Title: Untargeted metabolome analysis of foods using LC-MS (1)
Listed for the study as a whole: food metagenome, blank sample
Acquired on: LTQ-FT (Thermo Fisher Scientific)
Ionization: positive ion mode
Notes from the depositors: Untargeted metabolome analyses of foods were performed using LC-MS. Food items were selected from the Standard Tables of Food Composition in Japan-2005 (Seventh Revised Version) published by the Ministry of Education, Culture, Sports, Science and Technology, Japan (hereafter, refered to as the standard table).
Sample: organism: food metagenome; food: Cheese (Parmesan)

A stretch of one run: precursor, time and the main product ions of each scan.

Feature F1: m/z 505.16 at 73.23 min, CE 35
253.08 100
487.43 2

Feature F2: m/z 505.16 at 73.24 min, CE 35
252.35 5
253.15 47
254.05 100
277.16 4
289.31 2
357.26 7
375.20 1
378.64 4
398.12 3
402.51 7
417.41 2
446.39 4
459.14 13
465.05 1
487.40 2
488.25 16

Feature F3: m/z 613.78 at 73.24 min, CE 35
253.10 7
254.17 6
315.19 11
342.14 20
343.23 30
359.96 16
361.12 100
362.02 17
373.27 10
377.85 10
404.42 7
406.10 11
413.26 6
432.55 9
465.31 8
472.24 8
481.45 7
487.16 9
524.46 11
525.43 10
550.79 7
566.78 25
568.02 13
571.76 7
585.38 8
593.00 11
595.12 24
596.23 62

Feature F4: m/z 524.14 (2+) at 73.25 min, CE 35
398.31 100
406.48 1
407.19 3
408.40 2
418.31 4

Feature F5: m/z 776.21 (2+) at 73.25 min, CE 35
230.15 14
245.05 5
325.75 7
383.41 21
449.16 21
507.12 28
525.30 17
532.29 11
579.84 11
664.79 18
671.06 14
687.46 11
689.00 8
698.08 21
710.26 26
721.79 68
733.60 23
735.57 45
758.81 53
760.23 20
817.34 19
826.84 54
965.07 100
1001.07 46
1037.66 6
1179.24 5
1536.57 8

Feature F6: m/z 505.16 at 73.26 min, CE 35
163.98 7
173.28 6
185.31 6
213.65 7
229.01 3
252.07 4
253.11 82
254.22 100
267.37 9
277.40 10
291.24 3
301.14 8
331.25 8
369.84 11
388.49 4
398.88 10
406.15 16
427.35 6
445.46 3
447.48 16
448.35 3
456.09 7
462.13 3
464.98 3
487.38 15
488.21 13
488.84 5
489.45 5

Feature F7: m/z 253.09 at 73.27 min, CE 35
124.18 2
129.11 6
130.02 7
141.15 2
147.98 2
151.00 97
151.95 100
153.04 16
155.17 2
168.00 3
169.13 2
170.21 2
179.21 2
180.13 6
183.15 3
185.09 2
186.10 3
195.20 3
198.09 6
208.15 3
211.29 2
225.21 2
226.17 17
226.96 3
237.19 3
238.58 6
239.21 34
240.22 14

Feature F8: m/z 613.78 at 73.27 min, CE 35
197.88 6
253.19 11
288.58 4
315.13 13
317.43 7
343.09 7
344.05 22
356.56 4
361.04 100
362.25 13
371.49 12
406.31 6
456.77 7
481.44 5
485.61 5
487.83 23
525.80 12
527.81 5
539.46 8
543.02 4
549.93 5
567.26 19
568.88 11
595.43 37
596.18 70
597.54 9
599.30 7
601.34 7

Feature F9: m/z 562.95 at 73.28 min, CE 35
167.13 6
233.81 7
249.12 9
277.08 7
290.14 5
308.99 5
310.15 7
311.18 6
373.04 6
406.45 7
420.52 6
432.04 6
439.16 5
447.26 5
449.45 11
471.51 9
501.47 8
503.51 9
505.35 9
517.64 7
526.84 8
527.53 9
531.08 8
544.34 31
545.29 100
546.49 24
547.13 8
553.79 7

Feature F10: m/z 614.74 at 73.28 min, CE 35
199.83 54
234.23 15
319.08 18
343.99 40
344.96 13
361.12 18
362.14 40
363.14 69
387.78 20
390.85 27
451.19 20
458.78 15
483.33 44
487.96 30
488.66 24
496.56 42
499.61 21
507.20 21
527.40 31
567.78 38
568.56 13
570.61 14
590.12 14
593.76 35
595.98 100
596.80 45
597.55 50
604.44 62

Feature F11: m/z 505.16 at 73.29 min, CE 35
168.77 2
174.88 6
251.16 10
253.08 83
254.17 100
283.21 2
295.29 13
302.40 3
311.52 1
315.05 8
355.46 3
375.13 3
382.81 1
389.25 6
390.88 3
398.82 11
401.64 3
443.22 3
445.14 1
460.82 4
461.58 2
473.38 3
476.93 3
478.16 3
487.25 2
488.21 24

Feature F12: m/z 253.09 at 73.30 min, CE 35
102.89 3
104.06 2
122.79 2
129.06 4
130.06 10
142.11 4
146.38 3
150.99 86
152.01 100
153.04 27
155.17 2
167.15 3
168.06 11
169.99 3
179.05 4
180.05 6
185.16 4
186.11 10
195.18 5
197.98 9
212.18 5
219.14 2
226.13 20
227.13 4
237.24 2
238.19 5
239.19 28
240.23 5

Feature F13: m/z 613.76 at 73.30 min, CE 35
234.28 13
315.13 13
339.22 26
342.06 10
343.62 29
344.49 7
361.15 90
362.05 15
366.91 8
389.27 25
422.26 10
423.16 9
430.54 11
482.30 10
487.05 14
525.68 15
534.86 9
555.27 14
556.32 7
567.14 33
581.63 12
583.51 9
584.96 7
595.12 100
596.14 68
599.73 12
604.50 7
613.42 14

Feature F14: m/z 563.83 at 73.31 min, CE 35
173.16 65
253.27 21
298.38 42
311.18 76
318.86 59
339.34 30
355.16 32
359.51 24
364.28 83
368.40 12
391.05 72
443.13 51
459.76 70
471.34 100
472.46 10
493.56 76
498.40 19
503.74 50
505.46 12
517.62 35
525.38 23
528.35 43
546.37 95
555.63 70

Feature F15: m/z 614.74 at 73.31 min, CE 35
253.20 13
317.15 6
318.17 6
323.13 5
344.21 8
361.24 17
361.99 18
363.07 20
374.22 5
392.42 5
397.03 9
403.95 6
442.53 10
451.99 10
454.60 7
467.99 5
488.56 12
537.84 9
568.26 6
569.35 17
570.28 41
571.45 5
573.28 8
578.35 9
579.18 11
596.13 100
597.32 33
599.51 7

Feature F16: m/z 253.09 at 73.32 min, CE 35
90.90 2
102.97 2
103.83 5
127.18 2
130.05 18
130.85 4
151.00 77
151.97 100
153.00 39
154.05 3
155.98 4
166.98 6
168.12 4
169.19 3
171.11 7
179.18 2
180.13 6
183.21 3
184.07 2
186.01 7
198.20 5
199.22 3
208.14 3
226.21 20
227.19 8
237.25 5
239.13 18
240.07 8

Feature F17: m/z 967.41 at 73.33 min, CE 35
327.37 38
330.80 16
511.12 56
539.93 18
667.96 45
675.51 20
682.72 20
715.01 22
742.32 27
772.87 50
779.21 24
788.84 20
835.82 77
897.90 100
936.99 46
937.77 75
949.91 42

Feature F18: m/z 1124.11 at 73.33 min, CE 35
308.21 12
956.52 63
962.65 100
979.88 68
1011.77 53
1107.38 19

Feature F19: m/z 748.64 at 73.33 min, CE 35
309.92 21
496.12 100
561.48 40
633.70 17
702.38 16
723.78 7
733.34 28

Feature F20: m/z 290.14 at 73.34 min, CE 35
244.11 100

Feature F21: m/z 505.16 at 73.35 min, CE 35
232.93 26
249.56 16
253.78 100
255.06 35
262.15 17
275.54 12
279.25 53
286.27 14
288.24 15
296.93 18
314.52 19
317.24 24
324.25 17
357.12 15
359.35 28
364.79 12
374.88 26
386.48 12
403.16 23
421.02 29
435.47 30
461.18 18
462.61 24
463.56 13
477.40 17
488.46 58
489.21 81
490.21 27

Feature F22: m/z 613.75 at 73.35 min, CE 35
193.14 11
294.01 21
295.42 51
315.25 22
342.24 41
361.01 88
362.47 41
401.53 20
425.93 71
441.47 31
469.51 34
476.92 9
482.55 25
483.64 21
485.49 11
516.86 57
568.28 41
577.66 29
595.12 100
596.09 24

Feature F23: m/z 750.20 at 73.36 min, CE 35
217.28 10
252.89 11
374.86 13
384.98 22
413.33 12
432.80 50
490.46 14
497.24 56
498.32 12
523.46 14
544.44 18
573.31 12
584.51 18
601.37 14
631.93 23
639.25 12
652.34 20
661.79 11
663.63 14
675.57 23
692.19 42
703.38 21
718.52 14
723.13 40
731.60 55
735.40 100
738.27 87
741.00 36

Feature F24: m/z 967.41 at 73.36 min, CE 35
503.07 7
626.61 15
631.98 14
641.45 24
714.92 10
722.32 20
807.46 29
820.94 21
826.80 30
889.63 24
891.97 34
897.33 19
907.84 100
919.82 31
929.19 14
929.93 8
931.26 24
936.73 17
943.34 7
946.84 83
948.93 12
952.78 54

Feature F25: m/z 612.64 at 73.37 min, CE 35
250.29 10
325.20 6
327.35 9
342.04 100
361.16 29
365.49 16
409.03 7
410.38 7
423.51 15
425.65 11
466.23 22
467.23 16
482.41 7
483.21 11
505.33 14
524.35 7
529.67 21
552.24 11
553.44 27
560.37 18
567.59 10
570.99 16
579.99 36
580.95 11
582.15 6
591.86 6
594.07 78
595.14 64

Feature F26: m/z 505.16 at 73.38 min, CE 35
191.01 28
252.98 70
254.12 67
255.00 93
256.95 20
267.11 17
276.95 18
279.16 69
281.35 30
284.13 43
289.14 17
354.73 17
365.35 16
375.08 19
376.43 27
387.47 26
389.64 32
391.20 18
402.73 17
448.90 64
450.30 19
458.35 19
461.04 16
463.34 24
471.60 17
488.31 76
489.36 100
490.68 16

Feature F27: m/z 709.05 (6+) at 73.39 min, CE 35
686.93 1
692.07 1
781.77 2
795.13 4
915.50 1
952.07 1
976.56 2
1001.50 1
1890.58 1
1903.36 2
1923.22 2
1933.43 1
1936.21 2
1948.02 9
1949.93 8
1959.90 2
1963.86 4
1968.55 2
1973.41 2
1977.04 2
1980.48 2
1990.14 2
1991.03 7
1994.49 7
1995.75 1
1996.84 2
1998.15 100
1999.19 1

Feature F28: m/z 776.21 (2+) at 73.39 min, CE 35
270.28 17
397.38 43
545.54 9
576.34 14
606.40 10
630.52 9
662.84 10
670.66 16
687.76 28
696.14 12
700.30 12
714.92 33
724.50 9
757.17 17
758.51 23
759.38 9
761.57 16
820.66 49
843.71 78
899.27 27
907.62 11
964.05 32
1029.41 100
1123.21 36
1400.81 9
1482.47 12

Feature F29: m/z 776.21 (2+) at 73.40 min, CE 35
367.10 18
455.81 37
522.10 31
649.14 28
669.04 34
681.38 18
691.90 23
705.55 21
707.42 39
718.74 61
721.58 35
722.26 65
732.69 29
733.48 76
744.78 40
755.26 28
758.44 47
759.30 29
793.73 100
827.68 34
829.90 75
832.14 17
835.25 31
836.42 35
898.73 34
964.21 22
1120.98 87
1213.16 36

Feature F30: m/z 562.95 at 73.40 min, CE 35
211.28 6
212.91 5
269.21 4
285.27 9
303.32 6
309.97 7
311.31 15
333.18 12
348.94 23
369.22 8
415.31 12
438.17 6
443.02 7
469.47 16
470.40 4
471.32 7
474.67 12
485.09 30
502.28 16
503.34 20
513.40 5
515.95 5
517.96 17
525.29 13
527.32 8
544.69 25
545.44 100
546.51 37

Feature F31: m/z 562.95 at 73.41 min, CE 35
194.08 4
216.51 19
294.11 13
373.86 3
415.39 24
437.15 10
449.37 8
488.89 12
491.99 13
503.44 13
520.36 13
524.54 6
526.41 42
530.68 14
545.35 100
546.54 6

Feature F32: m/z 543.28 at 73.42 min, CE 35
244.41 8
253.08 98
258.81 6
273.23 34
279.11 2
291.28 100
330.35 6
339.32 6
355.22 3
359.33 9
397.38 4
403.32 2
411.88 2
413.30 4
428.35 2
438.14 2
455.55 5
475.19 5
479.04 3
483.44 14
499.29 8
501.88 8
507.67 6
518.85 5
524.63 4
525.53 11
526.42 5
532.33 20

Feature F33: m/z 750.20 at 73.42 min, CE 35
333.46 24
408.67 40
425.37 10
442.28 55
461.05 18
480.17 15
497.54 78
596.73 60
601.76 13
607.07 100
609.21 13
618.25 29
619.61 12
623.34 66
624.05 65
661.37 9
686.38 66
704.26 51
706.32 20
714.46 19
730.85 16
731.76 65
732.53 27
735.28 19

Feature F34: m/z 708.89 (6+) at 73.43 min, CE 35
683.24 13
692.32 11
762.14 11
776.00 27
781.66 13
791.61 9
798.63 16
802.09 22
1001.45 19
1833.15 13
1877.18 33
1883.84 18
1930.09 24
1934.47 27
1951.85 20
1955.46 17
1959.69 13
1962.54 73
1970.22 22
1976.12 100
1982.91 96
1984.75 23
1986.61 27
1991.68 18
1995.25 44
1996.33 45
1998.18 24
1999.64 9

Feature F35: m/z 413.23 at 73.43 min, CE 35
141.91 10
194.90 7
213.10 8
223.20 6
226.11 6
227.09 17
235.45 9
237.30 6
240.06 16
241.28 29
261.94 9
265.25 19
271.03 20
279.19 35
283.39 9
285.07 22
291.19 16
293.61 7
297.41 21
299.20 17
313.23 10
325.24 28
339.41 10
341.08 9
350.46 5
351.43 6
377.30 17
395.30 100

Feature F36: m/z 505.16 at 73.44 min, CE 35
155.88 10
184.99 18
212.96 9
238.70 12
253.19 23
254.21 52
255.30 27
279.16 59
290.84 17
299.65 13
332.86 42
341.06 12
350.59 26
375.23 48
376.12 16
380.71 19
383.36 11
394.39 11
414.40 20
447.13 13
449.36 12
457.40 11
459.33 17
461.35 28
471.07 18
488.41 84
489.29 100
493.38 61

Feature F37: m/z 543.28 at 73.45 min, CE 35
253.04 100
263.25 2
273.17 26
291.20 62
293.17 2
353.24 1
368.57 3
392.97 3
398.88 12
416.52 3
429.14 24
441.10 2
464.35 3
483.42 3
484.44 1
487.54 5
499.24 6
506.89 8
524.34 2
525.21 12

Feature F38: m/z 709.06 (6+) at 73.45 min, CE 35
692.05 23
761.31 20
762.12 26
764.25 26
776.38 23
781.62 59
795.50 23
798.60 33
801.61 55
802.43 44
828.04 21
830.22 19
941.62 23
951.84 33
976.86 42
1001.41 21
1912.05 34
1928.83 35
1938.30 24
1960.10 48
1967.43 27
1969.22 23
1976.72 33
1979.05 100
1981.83 19
1984.00 44
1988.35 22
1995.02 83

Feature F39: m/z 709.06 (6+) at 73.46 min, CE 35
665.69 20
690.39 27
692.48 48
747.07 26
762.01 33
764.53 23
781.56 92
784.83 23
794.75 20
795.72 53
797.87 36
798.85 20
801.91 57
804.02 24
821.53 27
827.53 21
830.40 29
864.90 20
951.92 31
976.59 72
977.26 23
1001.38 30
1952.75 25
1963.25 58
1971.08 28
1987.61 100
1991.85 95
1995.37 59

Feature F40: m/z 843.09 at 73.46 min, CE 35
353.36 13
365.36 26
399.21 22
498.95 23
589.65 100
590.95 39
610.43 43
672.04 73
675.59 27
705.16 78
706.58 18
710.50 13
727.01 9
748.10 45
762.61 27
807.17 11
816.90 51
822.08 62
825.17 25
829.70 83
831.62 52

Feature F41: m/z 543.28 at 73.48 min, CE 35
253.16 100
273.33 26
281.55 1
291.17 94
310.34 2
319.45 1
398.17 1
428.42 1
439.15 1
443.54 3
445.26 1
455.17 1
470.11 3
476.21 2
484.66 7
485.41 4
488.96 2
501.78 4
502.73 3
524.16 3
525.01 4
525.68 6
534.47 3

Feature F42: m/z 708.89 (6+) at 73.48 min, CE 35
683.11 8
690.38 11
761.64 9
781.48 16
786.76 8
789.46 8
795.81 12
798.48 21
801.41 21
828.11 10
941.16 10
952.08 9
976.65 44
1001.10 9
1839.06 22
1885.56 39
1926.87 15
1937.96 46
1942.17 30
1948.85 42
1952.27 13
1973.50 10
1975.97 12
1979.27 100
1980.55 29
1993.98 12
1995.02 9
1997.19 10

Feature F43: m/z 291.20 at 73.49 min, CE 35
245.18 3
273.18 100

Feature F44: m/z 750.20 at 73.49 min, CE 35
285.43 4
303.35 3
455.56 5
463.29 10
470.17 7
506.39 4
509.16 3
528.12 3
610.39 9
621.58 19
659.33 5
674.73 4
686.22 57
690.54 5
704.65 21
706.61 12
708.68 100
710.86 75
714.29 7
719.63 25
731.22 12
732.38 65
733.37 14
735.18 19
737.91 4

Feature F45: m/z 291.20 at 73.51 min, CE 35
245.12 3
273.18 100

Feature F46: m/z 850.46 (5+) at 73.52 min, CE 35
823.23 6
865.09 6
919.62 9
951.62 6
959.13 6
969.81 10
976.57 37
977.44 10
1001.24 43
1001.94 13
1176.32 6
1824.74 15
1867.11 26
1891.85 29
1929.95 9
1936.72 5
1940.64 6
1941.56 5
1958.50 6
1964.26 25
1977.69 7
1983.34 13
1985.80 13
1987.13 100
1987.97 12
1989.77 13
1991.31 14
1995.90 6

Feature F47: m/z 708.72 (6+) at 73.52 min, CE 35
657.48 24
688.24 28
692.52 43
761.53 84
776.13 30
778.02 25
781.42 100
795.02 51
795.96 69
798.84 30
801.65 60
802.37 42
883.18 23
951.80 95
976.62 85
1001.28 76
1002.35 23
1835.08 35
1918.03 80
1937.18 44
1943.91 77
1960.41 31
1964.00 52
1973.09 49
1974.18 28
1988.52 59
1993.47 30
1998.78 77

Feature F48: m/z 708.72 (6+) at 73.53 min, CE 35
686.55 23
689.98 15
692.33 38
695.22 14
736.49 16
753.54 16
761.68 40
781.24 43
782.13 18
792.97 15
795.79 45
798.76 21
801.37 47
802.12 35
821.71 26
976.56 100
1001.37 22
1920.45 18
1952.23 87
1956.47 15
1960.81 20
1973.67 34
1977.87 21
1984.98 23
1986.08 31
1988.34 70
1992.83 36
1996.54 15

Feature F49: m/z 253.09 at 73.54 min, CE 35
129.04 2
150.99 17
152.02 3
166.99 1
179.03 1
182.06 1
185.12 1
191.05 1
197.10 1
225.17 2
226.16 1
238.15 4
239.21 1
253.09 100

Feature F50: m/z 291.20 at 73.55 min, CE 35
245.24 2
273.24 100

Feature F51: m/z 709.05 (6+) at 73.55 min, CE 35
668.07 10
686.79 7
692.64 10
693.47 7
772.51 7
776.31 10
795.25 17
795.98 6
798.52 11
801.30 13
802.02 10
824.48 12
883.30 6
951.59 7
976.70 22
1001.32 6
1856.42 11
1880.85 28
1897.33 6
1928.54 100
1954.86 6
1974.14 10
1975.42 6
1984.28 27
1987.74 6
1989.56 10
1990.46 8
1992.80 6
